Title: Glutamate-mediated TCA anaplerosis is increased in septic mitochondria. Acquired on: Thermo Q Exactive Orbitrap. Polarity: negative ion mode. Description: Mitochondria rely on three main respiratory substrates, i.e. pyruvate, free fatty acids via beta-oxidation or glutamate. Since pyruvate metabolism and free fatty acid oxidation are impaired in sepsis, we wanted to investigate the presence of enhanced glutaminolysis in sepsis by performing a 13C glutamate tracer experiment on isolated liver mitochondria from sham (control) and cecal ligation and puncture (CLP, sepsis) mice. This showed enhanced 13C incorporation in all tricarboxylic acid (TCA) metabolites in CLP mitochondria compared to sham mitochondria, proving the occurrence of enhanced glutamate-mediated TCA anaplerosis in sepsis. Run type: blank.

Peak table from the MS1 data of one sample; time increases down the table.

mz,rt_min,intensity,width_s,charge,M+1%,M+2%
330.230,27.97,1.2e5,23,-,-,-
344.245,27.98,2.0e6,7,1,22,-
100.077,27.98,1.6e5,12,-,-,-
255.197,27.98,1.6e5,12,-,-,-
169.049,27.99,9.2e5,211,1,7,-
320.201,27.99,3.2e5,8,-,-,-
257.224,28.00,5.0e5,7,1,20,-
342.229,28.00,4.2e5,12,1,26,-
494.398,28.00,3.1e5,6,1,30,-
317.245,28.01,6.5e5,6,1,15,-
226.182,28.01,3.3e5,15,-,-,-
293.201,28.01,1.2e5,8,-,-,-
306.208,28.02,2.7e5,33,-,-,-
467.351,28.03,6.9e5,7,1,26,-
362.282,28.03,2.2e5,7,-,-,-
515.408,28.04,6.7e5,5,1,26,-
488.409,28.04,3.8e5,5,1,29,-
314.198,28.04,2.1e5,8,-,-,-
443.306,28.04,1.7e5,6,-,-,-
362.256,28.04,1.4e5,9,-,-,-
298.203,28.05,1.2e6,15,1,18,-
412.269,28.05,5.5e5,6,1,27,-
352.173,28.05,3.8e5,7,-,-,-
356.206,28.05,3.3e5,6,-,-,-
434.176,28.05,3.2e5,7,-,-,-
513.393,28.05,2.7e5,6,1,42,-
638.512,28.05,1.9e5,5,-,-,-
406.181,28.05,1.5e5,7,-,-,-
438.210,28.05,1.5e5,6,-,-,-
237.117,28.05,1.2e5,5,-,-,-
483.343,28.06,2.3e6,4,1,27,4
126.129,28.06,1.6e6,5,1,8,-
562.453,28.06,1.1e6,6,1,32,-
565.346,28.06,7.5e5,5,1,33,-
461.361,28.06,6.8e5,5,1,27,-
298.164,28.06,5.8e5,6,1,16,-
284.185,28.06,4.2e5,6,-,-,-
315.155,28.06,3.8e5,5,-,-,-
476.187,28.06,3.3e5,6,1,20,-
288.136,28.06,2.1e5,6,-,-,-
